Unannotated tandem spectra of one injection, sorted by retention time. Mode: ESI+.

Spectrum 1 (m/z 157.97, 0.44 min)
BEGIN PEAKS
78.998; 48
88.953; 23
97.008; 255
102.092; 70
106.992; 448
111.969; 357
125.003; 1000
129.979; 126
139.963; 40
157.974; 43
END PEAKS

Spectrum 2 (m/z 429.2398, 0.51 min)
BEGIN PEAKS
86.909; 21
122.925; 166
124.923; 140
174.895; 31
190.912; 36
192.910; 23
196.879; 172
206.885; 20
208.884; 60
212.853; 159
224.910; 21
276.872; 25
276.964; 134
330.851; 16
336.782; 85
344.858; 30
354.791; 97
360.829; 20
382.822; 64
429.240; 1000
END PEAKS

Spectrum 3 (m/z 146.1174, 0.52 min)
BEGIN PEAKS
87.045; 498
100.040; 7
100.076; 18
128.070; 27
146.117; 1000
END PEAKS

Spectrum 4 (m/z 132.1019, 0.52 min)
BEGIN PEAKS
86.061; 165
86.097; 292
87.045; 7
90.055; 122
101.060; 24
114.055; 15
114.091; 26
132.102; 1000
END PEAKS

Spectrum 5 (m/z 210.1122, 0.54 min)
BEGIN PEAKS
80.050; 16
83.050; 5
87.045; 31
96.045; 7
101.060; 40
110.060; 108
124.039; 21
148.075; 8
150.055; 16
158.972; 5
164.070; 31
164.107; 47
165.054; 10
172.952; 7
186.968; 37
192.065; 40
192.102; 9
204.978; 23
210.112; 1000
END PEAKS

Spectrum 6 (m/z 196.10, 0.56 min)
BEGIN PEAKS
80.050; 8
81.034; 23
83.050; 30
96.045; 427
101.060; 268
110.060; 11
136.931; 7
150.091; 9
154.942; 22
172.952; 78
178.086; 29
179.070; 6
190.962; 32
196.097; 1000
END PEAKS

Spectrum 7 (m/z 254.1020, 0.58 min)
BEGIN PEAKS
94.065; 8
124.039; 173
143.049; 7
150.091; 6
161.060; 15
176.070; 7
178.086; 36
190.086; 6
208.095; 6
218.080; 15
225.999; 8
236.090; 27
244.010; 8
254.102; 1000
END PEAKS

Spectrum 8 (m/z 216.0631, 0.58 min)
BEGIN PEAKS
121.064; 236
126.053; 144
152.069; 165
170.029; 254
170.080; 287
170.117; 1000
175.058; 206
180.065; 207
180.101; 156
188.040; 213
198.075; 568
198.094; 163
198.111; 980
198.148; 154
210.994; 140
216.064; 874
END PEAKS

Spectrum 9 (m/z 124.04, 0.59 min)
BEGIN PEAKS
80.050; 50
96.045; 104
101.026; 11
119.019; 6
124.039; 1000
END PEAKS

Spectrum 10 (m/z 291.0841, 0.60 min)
BEGIN PEAKS
84.081; 10
122.925; 292
159.027; 39
182.080; 26
186.917; 84
206.886; 38
210.014; 5
244.869; 8
262.881; 11
291.083; 1000
END PEAKS

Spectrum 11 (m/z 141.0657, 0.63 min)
BEGIN PEAKS
81.045; 147
95.061; 170
96.068; 26
100.025; 14
112.967; 33
117.946; 15
117.991; 17
123.055; 886
130.977; 11
135.956; 16
136.001; 11
141.066; 1000
END PEAKS

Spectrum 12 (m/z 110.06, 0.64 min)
BEGIN PEAKS
82.014; 35
82.066; 22
86.993; 122
100.025; 158
105.004; 264
110.060; 1000
END PEAKS

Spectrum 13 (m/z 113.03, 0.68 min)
BEGIN PEAKS
95.024; 131
96.008; 1000
END PEAKS

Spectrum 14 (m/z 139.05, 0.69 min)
BEGIN PEAKS
79.055; 7
83.050; 14
93.045; 90
93.070; 12
95.061; 108
97.065; 7
111.008; 71
111.044; 8
116.972; 6
119.019; 11
121.040; 605
121.076; 14
129.018; 6
139.050; 1000
END PEAKS

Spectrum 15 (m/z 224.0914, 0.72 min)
BEGIN PEAKS
83.050; 14
84.081; 7
85.065; 6
96.045; 8
101.060; 64
124.039; 70
134.097; 7
146.060; 6
155.974; 22
156.983; 14
160.076; 9
162.055; 123
164.071; 5
172.952; 30
177.956; 15
178.086; 135
180.102; 22
182.901; 11
188.092; 20
190.963; 9
196.096; 5
200.971; 48
201.023; 21
206.043; 7
206.081; 60
206.102; 52
224.092; 1000
END PEAKS

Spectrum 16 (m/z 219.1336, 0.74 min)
BEGIN PEAKS
84.045; 21
84.081; 398
85.089; 42
86.097; 354
87.044; 34
101.024; 65
102.092; 1000
110.060; 39
112.076; 26
118.086; 110
119.118; 720
128.070; 24
148.060; 28
154.941; 27
155.118; 12
172.953; 106
173.128; 153
184.096; 21
190.962; 56
191.076; 23
201.123; 128
202.143; 23
219.133; 671
END PEAKS

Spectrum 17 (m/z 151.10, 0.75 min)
BEGIN PEAKS
86.993; 22
87.045; 10
89.060; 1000
100.025; 101
105.004; 46
107.071; 33
110.009; 32
118.035; 27
123.044; 18
128.019; 259
133.086; 25
146.029; 46
END PEAKS

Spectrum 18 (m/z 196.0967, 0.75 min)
BEGIN PEAKS
81.034; 48
83.050; 34
87.044; 7
96.045; 471
101.060; 300
110.060; 7
116.966; 8
130.982; 7
136.931; 6
144.997; 13
150.055; 7
154.941; 14
168.065; 9
172.952; 37
172.992; 41
178.049; 9
178.086; 11
190.963; 13
196.097; 1000
END PEAKS

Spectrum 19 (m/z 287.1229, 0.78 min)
BEGIN PEAKS
86.061; 14
97.029; 19
112.051; 180
112.076; 16
114.054; 19
136.061; 104
137.046; 25
140.070; 152
142.086; 13
144.102; 22
150.091; 23
154.122; 14
163.028; 30
183.112; 16
184.096; 27
189.043; 23
197.092; 74
207.054; 167
209.092; 25
211.107; 606
214.940; 15
218.993; 17
219.015; 14
223.107; 24
224.091; 16
227.102; 59
234.076; 21
241.118; 397
251.101; 21
252.086; 72
259.165; 26
269.007; 27
269.113; 1000
287.125; 461
END PEAKS

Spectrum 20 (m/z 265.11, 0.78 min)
BEGIN PEAKS
81.045; 13
122.071; 1000
144.048; 274
201.124; 12
218.996; 17
229.126; 13
247.107; 24
247.137; 28
END PEAKS

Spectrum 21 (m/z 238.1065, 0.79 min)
BEGIN PEAKS
87.044; 7
88.076; 13
127.049; 6
138.055; 9
146.060; 31
147.063; 15
161.060; 8
174.091; 8
192.065; 85
192.101; 44
202.085; 26
215.000; 8
220.060; 28
220.097; 87
221.082; 8
229.077; 14
238.107; 1000
END PEAKS

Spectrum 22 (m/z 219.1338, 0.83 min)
BEGIN PEAKS
84.045; 18
84.081; 397
85.089; 54
86.097; 180
87.045; 64
95.050; 16
100.040; 19
101.024; 87
102.055; 15
102.092; 1000
111.044; 20
112.076; 16
113.060; 13
116.964; 136
118.086; 162
119.118; 743
132.102; 23
132.958; 57
134.974; 166
147.050; 20
148.060; 57
154.942; 65
155.118; 17
172.075; 21
172.953; 183
173.066; 15
173.128; 227
179.000; 74
179.172; 13
190.965; 80
191.076; 133
192.980; 18
193.016; 48
195.969; 21
201.123; 143
219.134; 788
END PEAKS

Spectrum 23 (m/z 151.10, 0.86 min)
BEGIN PEAKS
89.060; 1000
95.049; 12
100.025; 46
105.004; 12
107.071; 30
110.009; 12
118.035; 11
123.044; 13
128.019; 121
133.086; 35
146.030; 26
END PEAKS

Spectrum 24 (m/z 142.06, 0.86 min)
BEGIN PEAKS
84.081; 40
90.948; 190
97.969; 12
108.958; 37
113.964; 1000
118.943; 13
124.076; 11
131.974; 417
136.953; 20
142.061; 443
END PEAKS

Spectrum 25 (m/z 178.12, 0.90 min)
BEGIN PEAKS
88.022; 13
91.054; 6
107.073; 7
114.055; 16
116.071; 29
119.049; 15
120.081; 7
132.065; 6
132.081; 5
133.032; 6
136.931; 26
154.941; 94
172.952; 352
178.122; 1000
END PEAKS

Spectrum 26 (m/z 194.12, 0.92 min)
BEGIN PEAKS
94.065; 33
101.060; 8
108.081; 6
113.964; 8
135.044; 18
141.970; 9
142.978; 17
148.075; 43
158.081; 5
166.086; 5
170.914; 83
170.973; 62
170.997; 7
176.071; 17
177.040; 8
188.924; 269
194.117; 1000
END PEAKS

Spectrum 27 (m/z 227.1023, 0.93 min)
BEGIN PEAKS
84.046; 150
113.965; 22
115.051; 22
116.071; 215
153.067; 19
163.075; 19
181.097; 720
209.092; 1000
216.990; 10
227.102; 529
END PEAKS

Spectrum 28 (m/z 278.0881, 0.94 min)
BEGIN PEAKS
81.034; 14
163.061; 14
166.050; 12
202.071; 15
214.068; 14
232.082; 227
260.077; 354
260.148; 17
278.086; 1000
END PEAKS

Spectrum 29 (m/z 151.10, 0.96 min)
BEGIN PEAKS
79.054; 18
82.014; 63
86.993; 26
89.060; 1000
91.055; 14
95.049; 22
95.086; 15
100.025; 200
105.004; 94
105.070; 21
107.071; 18
107.086; 24
109.066; 18
109.100; 14
110.009; 64
118.035; 56
119.049; 17
123.044; 34
123.080; 16
123.964; 60
126.971; 13
128.019; 664
133.101; 15
146.030; 119
END PEAKS

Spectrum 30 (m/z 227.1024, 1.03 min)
BEGIN PEAKS
84.045; 132
113.964; 11
115.050; 18
116.071; 122
181.097; 669
209.092; 1000
216.991; 10
227.102; 436
END PEAKS

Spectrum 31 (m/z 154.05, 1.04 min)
BEGIN PEAKS
97.065; 35
109.959; 16
110.060; 14
112.971; 16
116.966; 162
126.055; 73
130.982; 916
139.982; 11
151.039; 12
154.050; 1000
END PEAKS

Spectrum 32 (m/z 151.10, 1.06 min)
BEGIN PEAKS
82.014; 27
86.993; 30
89.060; 1000
95.050; 40
95.086; 20
100.025; 188
105.004; 93
105.070; 37
107.070; 29
107.086; 30
109.065; 20
110.009; 35
118.035; 114
123.044; 50
123.964; 87
128.019; 581
133.085; 22
146.030; 94
END PEAKS

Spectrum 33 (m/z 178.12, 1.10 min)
BEGIN PEAKS
81.034; 7
88.022; 11
107.073; 7
114.055; 6
114.092; 5
116.071; 7
119.049; 8
121.089; 18
132.066; 6
132.081; 5
136.931; 21
154.941; 71
172.952; 251
178.122; 1000
END PEAKS

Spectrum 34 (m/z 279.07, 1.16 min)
BEGIN PEAKS
84.911; 13
119.002; 13
149.023; 465
163.028; 96
167.034; 53
181.038; 19
189.043; 71
207.053; 239
233.069; 1000
251.080; 867
255.025; 12
261.086; 24
279.073; 326
END PEAKS

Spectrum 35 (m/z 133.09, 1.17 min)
BEGIN PEAKS
81.045; 35
82.018; 26
87.100; 103
88.022; 30
89.060; 1000
91.023; 26
103.098; 20
104.031; 89
105.001; 78
105.070; 42
107.018; 25
111.021; 42
112.022; 40
113.029; 26
113.036; 142
114.965; 28
115.039; 18
116.071; 25
119.024; 20
119.036; 26
120.026; 128
123.079; 118
124.028; 31
125.962; 18
133.086; 102
END PEAKS

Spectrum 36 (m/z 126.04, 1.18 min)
BEGIN PEAKS
84.938; 13
84.960; 1000
91.023; 54
102.948; 50
102.971; 221
104.031; 54
113.036; 88
117.038; 18
119.002; 19
120.981; 85
126.044; 187
END PEAKS

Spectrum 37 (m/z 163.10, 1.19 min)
BEGIN PEAKS
80.946; 77
87.045; 132
89.060; 30
98.956; 33
103.076; 22
116.966; 284
139.982; 1000
END PEAKS

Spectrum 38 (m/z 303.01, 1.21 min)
BEGIN PEAKS
185.082; 28
186.090; 81
206.029; 27
221.058; 155
223.055; 1000
303.012; 105
END PEAKS

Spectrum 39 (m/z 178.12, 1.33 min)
BEGIN PEAKS
81.034; 38
88.022; 21
91.055; 21
113.964; 19
114.055; 12
119.049; 81
131.974; 10
132.011; 11
136.931; 53
154.941; 96
156.179; 10
172.952; 439
178.122; 1000
END PEAKS

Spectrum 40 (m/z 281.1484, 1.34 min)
BEGIN PEAKS
81.070; 42
91.974; 35
136.076; 1000
142.027; 79
147.036; 47
162.040; 67
215.997; 42
235.145; 60
238.083; 314
244.147; 49
258.006; 226
263.099; 43
264.123; 46
281.151; 813
END PEAKS

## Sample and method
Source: Homo sapiens
Acquired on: Q Exactive
Material: feces
Method: Q Exactive
Data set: AMG SeedGrant
Keywords: fecal, American gut, uk gut
Repository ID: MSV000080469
